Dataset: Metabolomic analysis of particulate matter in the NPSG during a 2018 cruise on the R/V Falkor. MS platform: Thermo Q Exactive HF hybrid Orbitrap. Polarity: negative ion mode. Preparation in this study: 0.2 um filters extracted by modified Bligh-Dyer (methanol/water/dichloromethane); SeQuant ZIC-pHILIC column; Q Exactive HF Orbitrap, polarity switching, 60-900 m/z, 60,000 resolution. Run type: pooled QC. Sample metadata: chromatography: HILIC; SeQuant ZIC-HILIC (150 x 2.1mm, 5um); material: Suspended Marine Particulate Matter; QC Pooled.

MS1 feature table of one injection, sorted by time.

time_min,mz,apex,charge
0.09,85.003,4.4e5,-
0.11,125.035,6.9e5,-
0.11,87.008,6.9e5,-
0.11,152.046,6.7e5,-
0.11,112.003,6.7e5,-
0.11,158.046,6.7e5,-
0.11,121.040,6.5e5,-
0.11,112.998,6.5e5,-
0.11,138.030,6.3e5,-
0.11,112.039,6.3e5,-
0.11,113.035,6.0e5,-
0.11,147.067,5.9e5,-
0.11,119.024,5.6e5,-
0.11,114.019,5.6e5,-
0.11,108.019,5.6e5,-
0.11,160.051,5.6e5,-
0.11,164.046,5.4e5,-
0.11,187.062,5.3e5,-
0.11,75.008,5.3e5,-
0.11,149.046,5.2e5,-
0.11,133.040,5.0e5,-
0.11,110.024,4.9e5,-
0.11,96.056,4.8e5,-
0.11,116.024,4.8e5,-
0.11,201.077,4.7e5,-
0.11,136.014,4.6e5,-
0.11,60.982,4.6e5,-
0.11,144.056,4.2e5,-
0.11,189.078,4.2e5,-
0.11,178.061,4.1e5,-
0.11,140.046,4.0e5,-
0.11,138.066,4.0e5,-
0.11,87.019,4.0e5,-
0.11,202.073,3.9e5,-
0.11,158.035,3.9e5,-
0.11,127.050,3.8e5,-
0.11,99.055,3.8e5,-
0.11,146.035,3.7e5,-
0.11,155.035,3.7e5,-
0.11,135.055,3.3e5,-
0.11,108.056,3.3e5,-
0.11,116.034,3.2e5,-
0.11,176.046,3.2e5,-
0.11,72.008,3.0e5,-
0.11,216.089,3.0e5,-
0.11,101.034,3.0e5,-
0.11,135.030,3.0e5,-
0.11,126.030,3.0e5,-
0.11,154.061,2.9e5,-
0.11,141.020,2.8e5,-
0.11,135.067,2.8e5,-
0.11,134.071,2.8e5,-
0.11,85.039,2.5e5,-
0.11,138.019,2.3e5,-
0.11,119.060,2.3e5,-
0.11,95.060,2.3e5,-
0.11,190.073,2.3e5,-
0.11,165.041,2.2e5,-
0.11,115.003,2.1e5,-
0.11,241.084,1.7e5,-
0.11,204.089,1.6e5,-
0.14,227.418,2.2e5,-
0.15,250.921,4.9e5,-
0.15,375.869,4.8e5,-
0.15,416.842,4.6e5,-
0.15,350.870,4.2e5,-
0.15,73.028,3.6e5,-
0.15,356.904,3.5e5,-
0.15,442.866,3.3e5,-
0.15,256.927,2.7e5,-
0.15,397.860,2.3e5,-
0.15,269.928,2.3e5,-
0.15,237.932,1.9e5,-
0.15,296.919,1.7e5,-
0.15,124.971,1.7e5,-
0.15,262.908,1.6e5,-
0.17,134.972,2.5e5,-
0.17,61.036,2.2e5,-
0.17,60.016,1.1e5,-
0.17,313.903,8.1e4,-
0.18,164.964,3.4e5,-
0.18,121.028,1.9e5,-
0.18,213.089,1.5e5,-
0.18,241.108,1.5e5,-
0.20,171.067,6.2e5,-
0.20,157.051,6.2e5,-
0.20,80.964,4.6e5,-
0.20,172.062,2.4e5,-
0.20,162.078,1.2e5,-
0.20,199.134,9.2e4,-
0.21,101.023,1.6e5,-
0.21,117.054,1.0e5,-
0.23,114.935,6.2e5,-
0.23,418.866,5.1e5,-
0.23,352.895,4.5e5,-
0.23,286.923,3.2e5,-
0.23,378.874,3.1e5,-
0.23,394.851,1.6e5,-
0.23,233.103,1.6e5,-
0.23,61.009,1.5e5,-
0.23,60.974,1.5e5,-
0.23,248.928,1.5e5,-
0.23,357.885,1.5e5,-
0.23,337.390,1.4e5,-
0.23,270.929,1.3e5,-
0.23,224.906,1.1e5,-
0.24,61.017,6.9e5,-
0.24,328.879,1.7e5,-
0.26,344.878,2.2e5,-
0.26,621.794,1.3e5,-
0.29,210.059,8.5e4,-
0.30,227.416,2.1e5,-
0.30,347.171,1.2e5,-
0.32,60.870,6.3e5,-
0.32,61.114,6.1e5,-
0.32,229.108,1.5e5,-
0.32,363.166,1.2e5,-
0.32,134.894,1.2e5,-
0.33,442.852,2.4e5,-
0.33,61.998,1.9e5,-
0.33,257.103,1.4e5,-
0.33,83.049,1.0e5,-
0.33,103.027,1.0e5,-
0.35,124.001,3.6e5,-
0.35,185.975,2.6e5,-
0.35,108.019,2.0e5,-
0.37,686.279,1.5e5,-
0.37,190.073,1.4e5,-
0.37,336.327,1.1e5,-
0.38,61.017,3.2e5,-
0.38,844.723,1.6e5,-
0.38,190.954,1.2e5,-
0.38,758.753,1.2e5,-
0.38,275.150,9.7e4,-
0.40,60.957,2.8e5,-
0.40,167.960,1.7e5,-
0.40,119.034,1.5e5,-
0.40,307.140,1.1e5,-
0.41,458.859,1.4e5,-
0.41,303.145,1.2e5,-
0.41,182.955,8.9e4,-
0.42,60.979,1.9e5,-
0.42,61.009,1.7e5,-
0.44,157.051,4.6e5,-
0.44,173.082,3.0e5,-
0.44,137.035,1.4e5,-
0.44,135.055,1.2e5,-
0.44,210.059,8.0e4,-
0.46,227.411,2.2e5,-
0.46,83.049,1.2e5,-
0.47,185.154,2.5e5,-
0.47,394.851,1.5e5,-
0.47,178.933,1.0e5,-
0.47,214.080,9.4e4,-
0.49,133.051,3.1e5,-
0.49,149.046,1.5e5,-
0.49,103.039,1.0e5,-
0.50,213.089,1.5e5,-
0.50,101.023,1.4e5,-
0.50,202.073,1.1e5,-
0.50,158.007,8.7e4,-
0.53,384.876,2.0e5,-
0.55,707.769,1.7e5,-
0.55,269.928,1.3e5,-
0.56,462.850,2.6e5,-
0.56,590.814,1.7e5,-
0.56,123.901,1.5e5,-
0.56,375.870,1.5e5,-
0.56,305.124,1.3e5,-
0.56,844.724,1.2e5,-
0.56,666.783,1.2e5,-
0.57,227.407,1.9e5,-
0.59,568.814,1.7e5,-
0.59,61.005,1.1e5,-
0.60,60.975,1.6e5,-
0.60,247.931,1.1e5,-
0.60,100.001,9.2e4,-
0.62,61.009,1.7e5,-
0.62,247.119,8.8e4,-
0.63,61.027,2.7e5,-
0.63,293.176,1.1e5,-
0.65,171.067,5.0e5,-
0.65,136.051,4.0e5,-
0.65,117.928,3.3e5,-
0.65,144.056,2.2e5,-
0.65,198.078,2.2e5,-
0.65,189.077,2.1e5,-
0.65,61.036,1.9e5,-
0.65,146.071,1.8e5,-
0.65,149.046,1.4e5,-
0.65,128.034,1.2e5,-
0.65,227.201,1.2e5,-
0.65,802.740,1.0e5,-
0.65,108.038,9.1e4,-
0.65,256.927,8.3e4,-
0.66,187.062,1.9e5,-
0.66,108.056,1.5e5,-
0.66,93.008,1.5e5,-
0.66,90.009,1.5e5,-
0.66,124.998,1.2e5,-
0.66,135.055,1.0e5,-
0.68,307.140,1.2e5,-
0.68,185.118,9.9e4,-
0.69,135.944,3.2e5,-
0.69,227.403,1.9e5,-
0.69,277.925,1.3e5,-
0.71,60.974,1.6e5,-
0.71,275.150,1.2e5,-
0.72,121.040,1.2e5,-
0.72,311.169,1.2e5,-
0.72,331.177,1.2e5,-
0.72,183.066,1.1e5,-
0.74,60.870,4.4e5,-
0.77,256.236,2.7e5,-
0.77,124.971,1.1e5,-
0.78,109.998,1.3e5,-
0.80,61.009,2.0e5,-
0.80,83.049,1.4e5,-
0.80,101.023,1.2e5,-
0.81,601.802,1.6e5,-
0.81,125.034,1.3e5,-
0.81,137.035,1.1e5,-
0.81,199.097,1.1e5,-
0.83,60.967,6.8e5,-
0.83,524.830,1.3e5,-
0.83,408.855,9.6e4,-
0.86,121.028,1.2e5,-
0.86,791.742,9.3e4,-
0.86,285.135,8.9e4,-
0.87,548.818,1.2e5,-
0.89,61.027,2.7e5,-
0.89,262.908,1.3e5,-
0.89,80.916,1.2e5,-
0.90,60.869,6.1e5,-
0.90,227.397,2.0e5,-
0.90,119.034,1.1e5,-
0.95,150.055,8.1e4,-
0.96,442.853,1.3e5,-
0.96,227.201,1.3e5,-
0.96,125.060,7.7e4,-
0.98,60.870,6.3e5,-
0.98,229.144,1.3e5,-
0.98,124.998,9.5e4,-
0.98,146.024,8.5e4,-
0.99,331.177,9.8e4,-
1.01,117.091,1.7e5,-
1.01,111.044,1.1e5,-
1.02,515.832,1.4e5,-
1.02,189.113,1.3e5,-
1.02,128.034,1.1e5,-
1.02,117.055,1.0e5,-
1.04,60.979,1.9e5,-
1.04,167.960,1.0e5,-
1.05,92.024,7.0e5,-
1.05,82.029,6.6e5,-
1.05,134.035,5.9e5,-
1.05,171.067,5.6e5,-
1.05,130.040,5.3e5,-
1.05,111.055,4.7e5,-
1.05,111.019,1.8e5,-
1.05,199.134,1.1e5,-
1.05,225.113,1.0e5,-
1.05,169.050,9.0e4,-
1.07,181.958,2.0e5,-
1.07,227.393,1.9e5,-
1.07,378.874,1.6e5,-
1.07,182.955,1.6e5,-
1.07,206.937,1.4e5,-
1.07,303.145,1.3e5,-
1.07,76.990,1.2e5,-
1.08,78.918,1.1e5,-
1.08,285.135,9.8e4,-
1.08,278.133,8.9e4,-
1.10,60.974,1.5e5,-
1.10,200.173,1.3e5,-
1.10,299.150,9.0e4,-
1.11,68.013,6.9e5,-
1.11,134.035,5.9e5,-
1.11,136.051,5.8e5,-
1.11,148.051,5.7e5,-
1.11,123.055,5.4e5,-
1.11,133.051,4.3e5,-
1.11,124.051,3.9e5,-
1.11,110.035,3.8e5,-
1.11,138.066,3.5e5,-
1.11,95.024,2.7e5,-
1.11,149.046,2.2e5,-
1.11,96.056,2.2e5,-
1.11,101.034,1.5e5,-
1.11,94.004,1.2e5,-
1.13,131.035,6.7e5,-
1.13,130.040,6.6e5,-
1.13,118.040,6.5e5,-
1.13,171.067,6.2e5,-
1.13,157.051,5.8e5,-
1.13,163.062,4.3e5,-
1.13,147.067,4.2e5,-
1.13,122.035,4.1e5,-
1.13,186.078,4.1e5,-
1.13,107.024,3.7e5,-
1.13,189.077,3.4e5,-
1.13,144.056,3.3e5,-
1.13,162.066,3.2e5,-
1.13,146.071,2.9e5,-
1.13,187.062,2.9e5,-
1.13,173.082,2.8e5,-
1.13,146.035,2.6e5,-
1.13,93.008,2.4e5,-
1.13,121.040,2.3e5,-
1.13,216.089,2.2e5,-
1.13,134.071,2.1e5,-
1.13,160.051,2.0e5,-
1.13,183.067,1.9e5,-
1.13,119.060,1.6e5,-
1.13,213.089,1.6e5,-
1.13,108.056,1.6e5,-
1.13,137.035,1.2e5,-
1.13,156.056,1.2e5,-
1.13,227.092,1.1e5,-
1.13,239.105,1.1e5,-
1.14,61.027,2.0e5,-
1.14,128.034,9.2e4,-
1.16,198.078,2.8e5,-
1.16,191.093,1.9e5,-
1.16,135.055,1.7e5,-
1.16,89.013,1.3e5,-
1.16,215.165,1.1e5,-
1.16,133.059,1.1e5,-
1.16,373.187,8.7e4,-
1.18,60.967,6.2e5,-
1.18,61.010,1.4e5,-
1.19,61.017,4.7e5,-
1.19,60.957,3.0e5,-
1.19,515.831,1.7e5,-
1.19,305.125,1.0e5,-
1.21,96.976,2.9e5,-
1.22,114.935,5.7e5,-
1.22,391.198,1.6e5,-
1.22,151.039,1.1e5,-
1.22,157.015,1.1e5,-
1.22,89.023,1.0e5,-
1.22,150.055,8.4e4,-
1.24,149.994,2.0e5,-
1.24,243.087,1.3e5,-
1.24,301.166,1.0e5,-
1.25,275.150,1.4e5,-
1.25,111.044,1.4e5,-
1.27,287.114,1.3e5,-
1.27,124.998,1.3e5,-
1.28,363.167,1.3e5,-
1.30,60.870,5.9e5,-
1.30,345.155,1.0e5,-
1.31,134.972,1.3e5,-
1.33,311.169,1.1e5,-
1.33,217.072,9.8e4,-
1.36,119.034,1.2e5,-
1.36,287.114,1.2e5,-
1.37,60.974,2.1e5,-
1.37,405.213,9.0e4,-
1.39,60.870,5.1e5,-
1.39,216.096,7.8e4,-
1.40,118.040,4.1e5,-
1.40,375.203,1.4e5,-
1.40,101.034,1.2e5,-
1.40,299.150,1.1e5,-
1.40,244.906,1.1e5,-
1.42,82.029,4.5e5,-
1.42,579.811,1.4e5,-
1.43,155.071,1.9e5,-
1.43,331.176,1.4e5,-
1.43,303.145,1.3e5,-
1.43,89.023,1.1e5,-
1.45,114.935,5.8e5,-
1.45,199.133,9.7e4,-
1.46,60.870,6.2e5,-
1.48,61.027,2.5e5,-
1.48,128.034,1.4e5,-
1.48,181.958,8.5e4,-
1.49,61.004,1.7e5,-
1.49,373.187,9.3e4,-
1.51,160.051,1.1e5,-
1.51,290.133,1.0e5,-
1.51,685.776,1.0e5,-
1.53,83.049,1.2e5,-
1.53,247.119,1.1e5,-
1.53,225.113,1.1e5,-
1.53,560.875,8.3e4,-
1.54,204.913,1.3e5,-
1.54,199.097,1.2e5,-
1.56,121.028,1.1e5,-
1.56,283.119,7.8e4,-
1.57,144.964,2.2e5,-
1.57,548.818,9.1e4,-
1.59,293.176,2.1e5,-
1.59,191.093,1.1e5,-
1.62,60.974,1.7e5,-
1.63,65.013,6.9e5,-
1.63,134.035,5.3e5,-
1.63,148.051,4.9e5,-
1.63,95.024,3.7e5,-
